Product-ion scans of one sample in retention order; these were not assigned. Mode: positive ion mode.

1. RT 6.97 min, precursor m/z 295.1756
267.1741	999
277.1615	755
253.1218	422
225.1283	369
237.1320	320
268.1809	293
211.1112	292
239.1088	280
199.1152	266
171.0808	249

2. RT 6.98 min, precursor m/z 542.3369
357.1878	999
295.1707	746
267.1755	313
313.1809	291
525.3021	270
358.1904	220
356.1919	206
296.1749	166
253.1226	113
339.1771	107

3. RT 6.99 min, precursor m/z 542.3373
357.1884	999
295.1712	801
525.3000	359
313.1793	353
267.1750	294
356.1925	274
358.1913	260
296.1746	210
277.1587	133
339.1767	129

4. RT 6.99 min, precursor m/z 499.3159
313.1819	999
295.1716	583
314.1846	231
267.1762	213
151.1135	147
193.0883	136
296.1747	119
277.1607	118
225.1291	108
251.1451	108

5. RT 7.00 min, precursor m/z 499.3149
313.1816	999
295.1706	567
314.1843	235
267.1764	199
151.1126	144
296.1734	122
193.0878	119
251.1443	107
277.1609	100
331.1910	96

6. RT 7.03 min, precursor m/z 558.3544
295.1714	999
267.1755	566
313.1820	330
296.1744	257
151.1134	160
277.1604	147
227.1088	123
225.1276	113
268.1803	106
239.1813	95

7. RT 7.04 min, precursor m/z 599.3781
102.0914	999
597.2688	404
313.1839	285
539.3081	253
293.1579	228
237.1302	202
295.1742	202
251.1466	196
124.0383	179
283.1718	156

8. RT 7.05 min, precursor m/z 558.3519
295.1712	999
267.1763	585
313.1819	354
296.1746	192
151.1141	183
277.1599	142
227.1084	142
225.1291	107
268.1785	93
253.1230	84

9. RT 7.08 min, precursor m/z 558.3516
295.1709	999
267.1751	519
313.1820	376
296.1735	205
151.1126	143
277.1602	141
227.1090	105
268.1795	94
225.1286	94
249.1658	81

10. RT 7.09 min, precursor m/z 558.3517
295.1706	999
267.1755	516
313.1805	343
296.1739	230
277.1608	160
151.1129	142
227.1089	133
225.1289	118
268.1787	110
253.1238	97

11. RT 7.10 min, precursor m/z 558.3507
295.1706	999
267.1762	590
313.1813	350
296.1739	245
277.1600	167
151.1125	134
227.1078	127
268.1798	102
225.1277	100
253.1228	90

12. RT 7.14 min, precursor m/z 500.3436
297.1848	999
279.1764	764
267.1747	540
313.1793	400
269.1908	312
298.1888	250
483.3061	245
215.1078	234
151.1127	205
280.1780	173

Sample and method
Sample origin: Euphorbia myrsinites
Mass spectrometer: Maxis II q-TOF
Preparation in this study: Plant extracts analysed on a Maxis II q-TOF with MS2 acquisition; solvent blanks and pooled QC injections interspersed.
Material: stem
Project: Various plant parts
Tags: Euphorbia, LC-MS
